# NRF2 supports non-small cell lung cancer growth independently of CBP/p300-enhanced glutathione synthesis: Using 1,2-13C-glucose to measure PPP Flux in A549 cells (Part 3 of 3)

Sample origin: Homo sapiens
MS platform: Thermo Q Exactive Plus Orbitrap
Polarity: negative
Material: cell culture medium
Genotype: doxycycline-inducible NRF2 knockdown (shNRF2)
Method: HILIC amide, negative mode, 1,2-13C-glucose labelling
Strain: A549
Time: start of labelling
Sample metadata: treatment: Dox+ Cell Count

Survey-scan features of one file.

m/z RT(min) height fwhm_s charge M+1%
230.105 0.58 1.1e5 4 - -
226.084 0.58 1.1e5 1 - -
123.066 0.58 1.1e5 4 - -
124.050 0.58 1.4e6 3 - -
136.051 0.58 6.9e5 4 - -
110.035 0.58 5.0e5 4 - -
138.066 0.58 4.7e5 4 - -
82.040 0.58 3.8e5 4 - -
65.997 0.58 2.0e5 3 - -
81.044 0.58 1.6e5 4 - -
139.050 0.58 1.3e5 4 - -
165.077 0.59 1.5e5 4 - -
120.056 0.62 1.6e6 4 - -
97.039 0.62 7.3e5 2 - -
80.024 0.62 2.0e5 2 - -
93.008 0.63 2.6e5 1 - -
93.019 0.63 1.8e5 1 - -
176.057 0.63 1.1e5 1 - -
305.082 0.66 1.7e5 3 - -
124.050 0.67 1.4e6 6 - -
213.089 0.67 4.7e5 7 - -
108.038 0.67 1.6e5 2 - -
197.083 0.67 1.5e5 4 - -
107.043 0.67 1.7e6 4 - -
186.078 0.67 1.0e6 7 - -
147.067 0.67 9.0e5 7 - -
90.009 0.67 8.9e5 2 - -
198.078 0.67 5.6e5 4 - -
200.094 0.67 3.9e5 5 1 8
189.077 0.67 3.4e5 7 - -
156.056 0.67 3.1e5 3 - -
158.046 0.67 2.6e5 4 - -
106.005 0.67 2.6e5 3 - -
237.089 0.67 2.6e5 4 - -
93.008 0.67 2.4e5 2 - -
133.040 0.67 2.2e5 3 - -
170.046 0.67 2.0e5 2 - -
146.054 0.67 2.0e5 4 - -
252.100 0.67 1.7e5 3 - -
146.035 0.67 1.5e5 4 - -
120.056 0.68 1.4e6 2 - -
92.024 0.68 9.9e5 7 - -
117.020 0.68 5.7e5 2 - -
175.062 0.68 4.4e5 7 - -
210.078 0.68 3.4e5 4 1 13
185.083 0.68 3.3e5 7 - -
169.051 0.68 3.2e5 2 - -
89.013 0.68 2.9e5 1 - -
187.062 0.68 2.9e5 4 - -
196.062 0.68 2.8e5 4 - -
160.051 0.68 2.8e5 4 - -
155.035 0.68 2.7e5 4 - -
202.073 0.68 2.7e5 7 - -
121.040 0.68 2.7e5 7 - -
211.073 0.68 2.2e5 4 - -
216.089 0.68 2.1e5 7 - -
173.046 0.68 2.0e5 3 - -
119.024 0.68 2.0e5 4 - -
115.029 0.68 1.9e5 5 - -
228.089 0.68 1.8e5 7 - -
214.073 0.68 1.8e5 4 - -
117.045 0.68 1.8e5 4 - -
162.078 0.68 1.7e5 6 - -
223.073 0.68 1.7e5 7 - -
199.073 0.68 1.6e5 4 - -
131.043 0.68 1.6e5 8 - -
201.078 0.68 1.6e5 7 - -
158.054 0.68 1.4e5 3 - -
241.084 0.68 1.3e5 5 - -
158.035 0.68 1.3e5 2 - -
264.100 0.68 1.3e5 3 - -
199.062 0.68 1.2e5 1 - -
185.046 0.68 1.2e5 2 - -
172.051 0.68 1.2e5 3 - -
117.028 0.68 1.2e5 2 - -
187.073 0.68 1.2e5 4 - -
181.051 0.68 1.2e5 7 - -
226.073 0.68 1.1e5 3 - -
200.057 0.68 1.1e5 6 - -
160.070 0.68 1.1e5 4 - -
192.077 0.68 1.1e5 8 - -
132.030 0.69 1.1e5 3 - -
213.055 0.69 1.7e5 3 - -
106.076 0.71 2.2e5 4 - -
124.050 0.72 1.3e6 3 - -
93.019 0.73 2.2e5 1 - -
104.024 0.74 5.2e5 2 - -
80.024 0.74 1.8e5 2 - -
126.904 0.74 1.6e5 3 - -
136.891 0.74 1.4e5 3 - -
154.946 0.74 1.2e5 4 - -
118.040 0.75 9.8e5 3 - -
163.062 0.75 9.1e5 7 - -
122.035 0.75 5.5e5 2 - -
107.037 0.75 2.7e5 6 - -
155.035 0.75 2.6e5 2 - -
224.094 0.75 1.6e5 4 - -
204.089 0.75 1.3e5 8 - -
123.055 0.75 9.0e5 6 - -
212.094 0.75 3.4e5 3 - -
188.093 0.75 2.6e5 3 - -
174.078 0.75 2.5e5 7 - -
239.105 0.75 2.4e5 2 - -
119.060 0.75 1.9e5 3 - -
172.070 0.75 1.4e5 3 - -
201.089 0.75 1.4e5 6 - -
174.066 0.75 1.3e5 8 - -
229.084 0.75 1.1e5 6 - -
199.098 0.75 1.1e5 4 - -
196.994 0.76 1.8e5 4 - -
278.000 0.76 1.4e5 2 - -
339.904 0.76 1.3e5 3 - -
119.034 0.76 1.4e6 2 1 6
194.905 0.76 1.1e6 3 - -
119.016 0.76 8.3e5 31 - -
165.018 0.76 7.7e5 3 1 10
130.991 0.76 6.5e5 2 - -
179.037 0.76 6.5e5 2 - -
172.957 0.76 6.5e5 43 - -
249.970 0.76 6.1e5 3 - -
235.953 0.76 5.8e5 2 - -
208.934 0.76 4.6e5 3 - -
337.906 0.76 3.3e5 3 - -
171.138 0.76 3.2e5 5 - -
330.032 0.76 2.9e5 2 - -
62.243 0.76 2.6e5 8 - -
114.933 0.76 2.4e5 3 - -
272.883 0.76 2.2e5 2 - -
236.953 0.76 2.2e5 3 - -
313.931 0.76 1.9e5 3 - -
119.946 0.76 1.8e5 3 - -
210.931 0.76 1.7e5 2 - -
149.993 0.76 1.5e5 4 - -
115.002 0.76 1.5e5 3 - -
124.000 0.76 1.4e5 2 - -
85.998 0.76 1.4e5 2 - -
156.998 0.76 1.4e5 3 - -
201.025 0.76 1.3e5 3 - -
118.029 0.76 1.3e5 3 - -
392.846 0.76 1.1e5 2 - -
173.003 0.76 1.1e5 2 - -
142.974 0.76 1.1e5 3 - -
195.905 0.76 1.8e5 3 - -
218.006 0.76 1.3e5 3 - -
118.040 0.78 8.6e5 1 - -
120.056 0.78 1.2e6 3 - -
68.013 0.78 5.6e5 2 - -
134.071 0.78 5.6e5 5 - -
146.071 0.78 3.7e5 4 1 8
225.089 0.78 3.7e5 4 - -
161.082 0.78 3.5e5 5 - -
237.089 0.78 2.3e5 4 - -
121.040 0.78 2.2e5 5 - -
174.078 0.78 2.1e5 4 - -
108.019 0.78 2.0e5 5 - -
80.024 0.78 1.9e5 2 - -
65.997 0.78 1.6e5 2 - -
162.078 0.78 1.4e5 5 - -
112.050 0.78 1.3e5 2 - -
130.040 0.79 1.7e6 5 - -
124.050 0.79 1.3e6 4 - -
157.051 0.79 1.2e6 4 1 9
131.035 0.79 1.2e6 5 - -
171.067 0.79 9.8e5 5 - -
159.067 0.79 8.6e5 5 - -
186.078 0.79 7.9e5 4 - -
136.051 0.79 7.0e5 5 - -
148.051 0.79 6.4e5 5 1 10
198.078 0.79 4.8e5 5 - -
172.062 0.79 4.2e5 4 - -
173.082 0.79 4.1e5 4 - -
175.062 0.79 3.4e5 5 - -
107.024 0.79 3.3e5 5 - -
177.077 0.79 3.3e5 4 - -
189.077 0.79 3.1e5 4 - -
149.046 0.79 2.7e5 5 - -
117.020 0.79 2.6e5 5 - -
178.061 0.79 2.2e5 5 - -
169.051 0.79 2.2e5 3 - -
196.062 0.79 2.0e5 3 - -
143.035 0.79 1.7e5 5 - -
133.059 0.79 1.7e5 2 - -
123.066 0.79 1.3e5 4 - -
92.024 0.79 1.2e6 4 1 5
97.039 0.79 6.7e5 5 - -
104.024 0.79 5.8e5 2 - -
138.066 0.79 5.0e5 5 - -
67.029 0.79 2.4e5 2 - -
211.073 0.79 1.9e5 6 - -
79.029 0.79 1.4e5 2 - -
90.008 0.80 5.3e5 5 - -
273.127 0.80 1.9e5 3 2 38
210.078 0.81 3.8e5 4 - -
115.029 0.81 2.4e5 1 - -
133.040 0.81 1.9e5 3 - -
223.073 0.81 1.7e5 1 - -
266.116 0.81 1.5e5 7 - -
122.024 0.81 1.6e5 3 - -
105.959 0.82 3.0e5 3 - -
473.283 0.82 1.2e5 4 1 28
